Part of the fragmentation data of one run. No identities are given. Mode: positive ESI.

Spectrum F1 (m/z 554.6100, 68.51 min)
535.881 [100]  536.916 [6]

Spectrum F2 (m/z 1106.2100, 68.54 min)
296.330 [21]  297.334 [14]  298.337 [2]  300.327 [3]  301.330 [2]
501.382 [2]  534.597 [4]  535.602 [5]  536.603 [2]  552.606 [54]
553.609 [100]  554.613 [52]

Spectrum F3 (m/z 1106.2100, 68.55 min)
552.724 [53]  553.703 [100]  554.669 [53]  1106.224 [3]

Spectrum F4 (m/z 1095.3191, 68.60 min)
490.352 [89]  491.453 [39]  492.480 [42]  494.003 [19]  534.400 [17]
547.681 [33]  551.804 [16]  587.759 [32]  603.572 [21]  604.715 [22]
731.607 [24]  757.730 [48]  829.272 [17]  991.242 [19]  1034.190 [37]
1078.242 [100]  1079.147 [50]  1080.304 [16]

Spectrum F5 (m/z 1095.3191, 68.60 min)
367.399 [10]  490.399 [100]  491.483 [27]  506.411 [17]  507.365 [27]
508.403 [11]  509.389 [9]  518.541 [29]  533.494 [9]  546.484 [11]
547.617 [10]  603.641 [66]  604.621 [9]  772.694 [18]  1034.714 [8]
1037.112 [9]  1077.153 [52]  1078.167 [17]

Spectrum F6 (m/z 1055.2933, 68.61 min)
149.044 [85]  167.055 [32]  221.084 [94]  225.042 [70]  239.094 [53]
281.051 [48]  285.009 [45]  299.061 [93]  300.062 [35]  301.058 [29]
341.016 [27]  355.069 [100]  356.068 [33]  357.067 [39]  359.027 [66]
360.027 [19]  361.026 [24]  415.035 [28]

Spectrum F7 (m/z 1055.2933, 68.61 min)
149.044 [100]  167.055 [35]  221.084 [74]  225.042 [82]  226.043 [17]
239.094 [52]  281.050 [48]  282.051 [20]  285.009 [66]  286.008 [21]
299.061 [92]  300.061 [21]  341.018 [22]  344.975 [33]  355.068 [36]
356.070 [23]  359.027 [58]  360.027 [24]

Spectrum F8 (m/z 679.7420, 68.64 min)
93.993 [73]  95.086 [96]  123.042 [62]  135.117 [81]  139.043 [69]
156.816 [86]  188.121 [77]  348.373 [78]  356.392 [98]  543.229 [75]
661.712 [100]  677.067 [65]

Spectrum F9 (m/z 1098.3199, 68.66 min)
493.449 [22]  508.534 [19]  521.661 [21]  538.494 [25]  667.840 [16]
712.667 [19]  760.828 [28]  785.957 [18]  827.975 [20]  980.374 [17]
1013.260 [20]  1036.205 [44]  1038.064 [81]  1038.962 [38]  1052.134 [40]
1080.197 [86]  1081.083 [100]  1082.101 [37]

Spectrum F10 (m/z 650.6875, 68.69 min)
295.347 [15]  478.657 [4]  592.786 [100]  593.474 [3]  615.836 [4]
631.939 [4]  632.842 [28]  633.783 [8]

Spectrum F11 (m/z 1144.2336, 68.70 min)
531.540 [24]  540.582 [35]  541.565 [29]  552.709 [41]  557.517 [23]
566.789 [33]  578.800 [41]  583.222 [39]  592.743 [28]  640.427 [26]
836.225 [14]  844.206 [15]  891.793 [100]  892.753 [22]  949.031 [17]
1084.223 [33]  1126.154 [91]  1127.069 [29]

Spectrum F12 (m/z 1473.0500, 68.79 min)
853.718 [62]  854.635 [38]  869.666 [30]  871.689 [100]  872.620 [25]
877.597 [82]  878.665 [83]  879.739 [32]  880.843 [17]  881.758 [27]
896.292 [17]  897.661 [41]  898.788 [31]  899.633 [64]  1189.949 [17]
1216.057 [18]  1216.915 [22]  1454.741 [18]

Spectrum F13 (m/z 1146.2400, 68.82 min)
532.361 [100]  533.487 [33]  543.796 [19]  552.832 [61]  554.286 [20]
557.682 [23]  560.493 [20]  566.678 [35]  580.811 [33]  585.640 [52]
594.886 [98]  595.587 [18]  808.687 [25]  893.744 [41]  1069.180 [18]
1086.632 [19]  1128.242 [73]  1138.459 [31]

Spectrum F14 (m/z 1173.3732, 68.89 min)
251.145 [54]  355.222 [25]  552.880 [28]  570.620 [23]  571.599 [43]
585.588 [26]  587.709 [42]  597.757 [25]  608.881 [52]  613.741 [51]
622.839 [42]  920.871 [31]  921.813 [100]  922.914 [30]  1012.985 [23]
1114.293 [38]  1156.444 [92]  1157.412 [21]

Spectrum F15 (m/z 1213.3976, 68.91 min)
585.535 [27]  599.750 [36]  609.500 [60]  610.568 [72]  612.571 [31]
613.582 [47]  627.660 [39]  652.693 [50]  653.581 [33]  654.556 [26]
857.948 [25]  875.841 [71]  1154.334 [44]  1157.039 [46]  1170.243 [35]
1196.333 [100]  1197.297 [58]  1206.299 [26]

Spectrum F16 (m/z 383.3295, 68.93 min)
139.132 [3]  149.139 [3]  157.145 [5]  163.131 [7]  233.295 [4]
253.195 [3]  271.238 [8]  311.251 [5]  323.263 [13]  324.281 [5]
325.271 [4]  326.330 [4]  327.137 [19]  328.269 [3]  341.320 [6]
355.428 [5]  365.310 [100]  366.276 [21]

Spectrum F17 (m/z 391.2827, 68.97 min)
71.102 [14]  113.071 [32]  148.997 [100]  167.000 [19]  261.144 [16]
279.117 [95]  373.358 [4]

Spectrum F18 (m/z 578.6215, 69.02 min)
265.282 [6]  294.337 [12]  310.370 [7]  326.353 [6]  559.638 [10]
560.750 [100]  561.728 [46]

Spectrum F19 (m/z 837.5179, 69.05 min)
340.012 [15]  445.511 [56]  463.553 [100]  464.169 [3]  777.819 [3]
778.842 [5]  780.631 [3]  781.796 [4]  819.165 [4]  820.446 [20]

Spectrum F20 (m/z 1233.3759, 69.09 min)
311.166 [54]  459.183 [100]  494.528 [56]  603.684 [55]  621.682 [75]
622.560 [58]  623.682 [85]  648.660 [63]  672.749 [71]  673.650 [74]
1011.086 [56]  1031.534 [64]  1094.127 [50]  1177.113 [62]  1198.361 [71]
1216.346 [99]  1217.339 [52]  1218.292 [59]

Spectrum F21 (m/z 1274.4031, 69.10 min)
547.742 [27]  578.443 [28]  666.743 [33]  670.775 [55]  672.590 [100]
688.544 [28]  689.706 [29]  699.774 [57]  700.563 [56]  809.665 [32]
820.085 [30]  993.209 [38]  1003.993 [71]  1194.313 [39]  1222.339 [47]
1240.190 [36]  1257.103 [58]  1258.003 [54]

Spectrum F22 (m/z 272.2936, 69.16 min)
166.167 [4]  170.147 [2]  211.132 [4]  212.140 [13]  214.251 [2]
226.235 [3]  230.200 [6]  254.276 [100]  255.144 [24]

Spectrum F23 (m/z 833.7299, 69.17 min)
355.103 [22]  356.056 [24]  549.614 [13]  561.639 [13]  563.794 [13]
577.605 [17]  648.744 [11]  746.761 [24]  747.745 [17]  773.727 [25]
774.662 [28]  775.745 [13]  777.770 [18]  797.960 [21]  798.895 [14]
815.298 [24]  815.926 [100]  816.882 [34]

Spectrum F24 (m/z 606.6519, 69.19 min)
285.012 [50]  341.180 [62]  588.826 [100]  589.778 [17]

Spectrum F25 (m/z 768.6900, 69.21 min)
494.546 [28]  495.546 [76]  496.540 [100]  497.563 [99]  509.571 [15]
521.552 [18]  522.569 [55]  523.571 [85]  524.572 [36]  525.577 [36]
550.618 [19]  551.642 [35]  627.676 [42]  709.614 [15]  712.666 [19]
725.612 [14]  750.965 [25]  751.824 [16]

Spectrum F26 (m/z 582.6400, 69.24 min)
563.948 [100]  565.098 [3]

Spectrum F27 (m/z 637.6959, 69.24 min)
90.920 [3]  239.057 [3]  259.205 [6]  266.319 [3]  300.326 [5]
301.327 [6]  328.354 [6]  329.362 [5]  356.388 [5]  357.389 [6]
455.003 [3]  535.752 [2]  540.005 [2]  551.591 [4]  591.624 [24]
614.563 [2]  619.701 [3]  637.702 [100]

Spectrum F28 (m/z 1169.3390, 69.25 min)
517.614 [13]  529.607 [13]  557.609 [17]  582.707 [69]  586.409 [16]
590.616 [29]  608.628 [26]  719.013 [13]  781.554 [15]  791.783 [18]
832.483 [19]  900.046 [13]  1110.274 [29]  1111.157 [13]  1112.071 [15]
1139.585 [27]  1152.176 [100]  1152.995 [29]

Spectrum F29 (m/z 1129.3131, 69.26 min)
266.998 [14]  281.011 [43]  282.067 [15]  341.076 [28]  343.025 [22]
355.100 [97]  356.166 [44]  357.166 [26]  429.103 [100]  430.156 [50]
431.145 [62]  503.285 [27]  504.200 [17]  550.753 [37]  552.662 [28]
578.795 [45]  580.801 [29]  1113.504 [27]

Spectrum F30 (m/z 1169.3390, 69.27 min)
560.530 [22]  566.582 [19]  568.239 [20]  581.763 [20]  582.599 [55]
608.598 [18]  750.827 [20]  902.898 [18]  913.188 [30]  1065.173 [21]
1081.956 [36]  1083.710 [45]  1095.484 [29]  1109.259 [60]  1111.224 [50]
1125.418 [19]  1151.268 [100]  1152.200 [43]

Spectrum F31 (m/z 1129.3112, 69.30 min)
267.144 [10]  281.188 [37]  282.148 [13]  325.111 [32]  341.105 [48]
355.164 [100]  356.162 [36]  429.254 [80]  430.183 [59]  503.239 [35]
504.234 [27]  546.514 [8]  578.438 [14]  652.567 [8]  790.868 [9]
1095.690 [14]  1111.619 [19]  1112.442 [30]

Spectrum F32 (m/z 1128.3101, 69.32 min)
249.143 [4]  251.030 [4]  265.142 [7]  267.072 [13]  281.160 [24]
325.125 [9]  341.164 [30]  355.190 [89]  415.100 [7]  429.213 [100]
445.386 [4]  503.291 [18]  541.639 [5]  577.225 [7]  1071.370 [5]
1095.309 [5]  1110.361 [21]  1111.467 [23]

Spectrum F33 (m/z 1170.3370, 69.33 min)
542.531 [14]  546.618 [23]  574.563 [16]  580.795 [48]  581.784 [24]
585.632 [34]  592.847 [72]  593.919 [18]  597.531 [15]  637.619 [22]
824.239 [16]  919.766 [100]  1003.842 [29]  1084.154 [17]  1098.689 [16]
1154.076 [47]  1155.129 [44]  1163.659 [40]

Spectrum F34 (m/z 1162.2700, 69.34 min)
580.638 [50]  581.641 [100]  582.645 [50]

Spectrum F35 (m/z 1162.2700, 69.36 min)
580.810 [50]  581.773 [100]  582.730 [49]  583.495 [3]

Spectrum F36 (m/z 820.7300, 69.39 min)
520.574 [19]  521.591 [37]  522.578 [56]  523.560 [57]  547.582 [29]
548.594 [84]  549.565 [100]  550.566 [13]  551.602 [11]  574.610 [27]
575.596 [41]  576.620 [30]  577.618 [43]  603.602 [15]  605.648 [10]
785.882 [14]  803.198 [9]  803.852 [73]

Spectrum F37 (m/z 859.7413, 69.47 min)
590.726 [10]  603.522 [16]  673.942 [12]  674.754 [37]  771.955 [10]
773.754 [11]  774.802 [23]  799.081 [9]  799.995 [30]  801.920 [23]
803.868 [14]  814.068 [10]  823.961 [15]  824.858 [11]  829.936 [9]
841.090 [21]  842.032 [100]  842.948 [27]

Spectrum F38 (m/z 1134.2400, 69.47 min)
296.330 [6]  297.333 [4]  552.606 [53]  553.609 [92]  554.612 [47]
580.638 [45]  581.640 [100]  582.644 [53]

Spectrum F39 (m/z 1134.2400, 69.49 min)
552.763 [49]  553.731 [87]  554.729 [43]  555.486 [2]  580.830 [49]
581.803 [100]  582.766 [54]  583.393 [3]  1134.240 [4]

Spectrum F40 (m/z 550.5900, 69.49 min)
95.085 [2]  97.101 [2]  109.101 [1]  111.116 [1]  121.101 [1]
123.116 [1]  135.116 [1]  137.132 [1]  254.284 [1]  282.315 [2]
283.319 [1]  294.315 [2]  296.330 [2]  298.310 [1]  300.325 [4]
532.583 [1]  550.583 [100]

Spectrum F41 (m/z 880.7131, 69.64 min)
197.074 [27]  579.626 [19]  599.602 [8]  602.775 [12]  607.573 [11]
611.827 [9]  645.234 [11]  695.762 [10]  740.254 [9]  758.814 [8]
791.707 [13]  795.785 [13]  821.981 [12]  822.880 [10]  824.635 [17]
845.921 [28]  862.926 [34]  863.903 [100]

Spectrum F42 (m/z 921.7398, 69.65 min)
552.709 [29]  580.837 [19]  598.696 [11]  599.618 [31]  600.665 [38]
601.677 [22]  602.661 [25]  622.615 [14]  624.588 [21]  625.746 [11]
652.782 [12]  836.883 [19]  861.879 [13]  886.957 [15]  888.825 [17]
902.899 [39]  903.914 [62]  904.917 [100]

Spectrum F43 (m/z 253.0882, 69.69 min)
59.076 [16]  138.142 [37]  139.091 [6]  140.146 [20]  141.165 [5]
153.115 [31]  154.138 [10]  155.176 [5]  178.206 [9]  180.208 [100]
181.193 [38]  193.150 [5]  195.080 [33]  196.200 [41]  211.074 [8]
235.214 [54]  236.246 [25]

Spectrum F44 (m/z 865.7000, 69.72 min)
197.087 [100]  198.094 [31]  613.770 [16]  646.613 [13]  647.716 [13]
668.756 [30]  669.872 [28]  681.845 [16]  715.688 [19]  754.944 [13]
769.793 [13]  782.902 [13]  783.752 [33]  809.893 [14]  833.862 [59]
834.858 [25]  847.937 [35]  850.993 [15]

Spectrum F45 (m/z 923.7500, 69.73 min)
552.785 [5]  581.644 [7]  599.601 [4]  600.642 [6]  601.635 [8]
622.771 [8]  650.770 [6]  743.878 [4]  836.993 [4]  838.861 [25]
863.857 [11]  864.961 [15]  865.863 [100]  866.714 [6]  891.820 [4]
905.064 [8]  906.044 [36]  906.946 [20]

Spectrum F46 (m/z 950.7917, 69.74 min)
521.524 [6]  537.385 [5]  580.724 [100]  581.742 [46]  603.730 [13]
645.608 [7]  647.616 [4]  677.994 [4]  698.818 [4]  763.647 [5]
774.813 [6]  791.896 [9]  865.972 [11]  891.117 [6]  892.194 [5]
932.004 [6]  933.032 [24]  933.998 [7]

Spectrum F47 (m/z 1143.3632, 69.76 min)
369.236 [36]  469.558 [16]  540.822 [31]  560.556 [22]  580.758 [15]
583.731 [17]  592.717 [25]  597.561 [14]  731.972 [16]  805.880 [18]
888.009 [14]  888.888 [14]  890.379 [19]  891.718 [100]  892.732 [51]
1086.007 [23]  1108.176 [15]  1126.237 [49]

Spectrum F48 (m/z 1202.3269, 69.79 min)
267.145 [16]  281.031 [64]  282.068 [17]  325.111 [16]  327.109 [16]
341.057 [34]  342.078 [26]  355.130 [55]  356.123 [49]  429.180 [100]
430.133 [57]  503.245 [39]  504.251 [39]  616.679 [27]  617.538 [12]
641.724 [16]  1170.371 [17]  1186.444 [29]

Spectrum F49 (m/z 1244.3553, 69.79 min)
586.872 [22]  616.621 [100]  638.886 [25]  643.533 [37]  657.477 [37]
660.677 [24]  662.630 [24]  665.136 [39]  665.976 [32]  731.714 [20]
747.053 [18]  852.914 [25]  1083.317 [22]  1113.292 [18]  1145.330 [23]
1159.127 [22]  1209.949 [29]  1227.396 [65]

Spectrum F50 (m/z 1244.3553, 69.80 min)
575.990 [39]  613.679 [46]  616.576 [32]  633.859 [26]  639.750 [60]
641.672 [100]  642.622 [56]  645.993 [33]  656.844 [23]  664.900 [96]
666.762 [34]  667.770 [71]  683.605 [47]  934.216 [32]  1050.230 [27]
1073.271 [34]  1168.531 [23]  1226.322 [42]

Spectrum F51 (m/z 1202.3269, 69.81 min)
267.030 [6]  280.987 [41]  295.249 [5]  325.041 [14]  341.015 [41]
355.065 [69]  415.146 [7]  429.075 [100]  429.786 [9]  503.207 [57]
616.699 [20]  617.583 [15]  622.796 [17]  641.741 [36]  651.065 [6]
1168.958 [10]  1184.250 [12]  1185.403 [9]

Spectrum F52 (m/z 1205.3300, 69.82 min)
281.082 [53]  327.010 [23]  341.143 [34]  343.079 [29]  355.095 [73]
356.144 [36]  357.157 [44]  358.087 [35]  429.139 [100]  430.246 [66]
431.089 [69]  432.114 [32]  503.176 [35]  504.266 [30]  505.275 [36]
506.269 [24]  1187.345 [23]  1188.344 [24]

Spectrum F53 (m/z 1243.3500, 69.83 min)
613.713 [33]  614.744 [18]  636.887 [16]  638.557 [15]  640.664 [51]
641.870 [34]  655.701 [31]  656.697 [46]  659.322 [15]  663.785 [17]
665.643 [15]  667.697 [19]  683.828 [17]  1183.203 [21]  1199.583 [17]
1200.686 [20]  1225.368 [100]  1226.165 [22]

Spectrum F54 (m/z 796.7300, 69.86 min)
495.539 [20]  496.564 [53]  497.561 [52]  521.582 [10]  522.609 [32]
523.585 [49]  524.589 [29]  525.592 [35]  549.584 [20]  550.631 [77]
551.596 [100]  552.480 [3]  577.650 [4]  578.644 [16]  579.620 [23]
779.006 [4]  779.933 [24]

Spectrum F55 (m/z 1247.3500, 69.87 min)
580.724 [38]  616.749 [62]  617.691 [48]  642.964 [54]  643.707 [53]
644.651 [67]  659.877 [50]  660.626 [55]  667.085 [35]  685.793 [69]
688.707 [56]  714.734 [36]  909.995 [60]  966.266 [35]  1032.010 [32]
1188.675 [34]  1189.335 [38]  1229.338 [100]

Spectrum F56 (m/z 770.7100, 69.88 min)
495.587 [19]  496.586 [53]  497.556 [56]  510.557 [3]  511.599 [3]
523.616 [26]  524.616 [87]  525.575 [100]  526.323 [4]  551.631 [4]
552.637 [15]  553.628 [19]  629.658 [6]  751.917 [2]  752.911 [3]

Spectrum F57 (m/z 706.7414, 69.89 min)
184.059 [3]  632.843 [3]  653.828 [14]  671.772 [100]  672.432 [5]
687.794 [3]  688.839 [19]  689.787 [33]

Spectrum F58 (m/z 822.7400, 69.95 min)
521.629 [34]  522.595 [97]  523.577 [92]  524.580 [3]  547.611 [4]
548.609 [17]  549.611 [45]  550.625 [91]  551.597 [100]  575.646 [14]
576.647 [57]  577.627 [79]  578.597 [5]  579.616 [7]  604.638 [12]
605.635 [17]  787.825 [3]  805.804 [63]

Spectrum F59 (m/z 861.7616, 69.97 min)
561.600 [16]  562.659 [29]  563.637 [45]  564.673 [28]  575.670 [25]
576.630 [21]  578.747 [15]  588.597 [19]  589.715 [33]  590.742 [41]
603.779 [15]  604.659 [21]  776.771 [15]  801.806 [40]  826.943 [34]
843.167 [38]  844.030 [84]  844.962 [100]

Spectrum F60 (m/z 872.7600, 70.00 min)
547.594 [9]  548.596 [16]  549.597 [21]  550.606 [14]  551.591 [16]
572.609 [12]  573.612 [34]  574.595 [19]  575.605 [33]  576.632 [22]
577.627 [24]  600.655 [11]  601.647 [34]  602.634 [48]  603.621 [73]
837.882 [18]  855.272 [20]  855.891 [100]

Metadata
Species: Homo sapiens
MS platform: LTQ Orbitrap Velos
This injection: treatment: mock infection; time: 48 h; method: lipidomics, positive mode, LTQ Orbitrap Velos, HSS T3 column; extract: MPLEx chloroform/methanol, organic phase; material: primary human airway epithelial cells
Project: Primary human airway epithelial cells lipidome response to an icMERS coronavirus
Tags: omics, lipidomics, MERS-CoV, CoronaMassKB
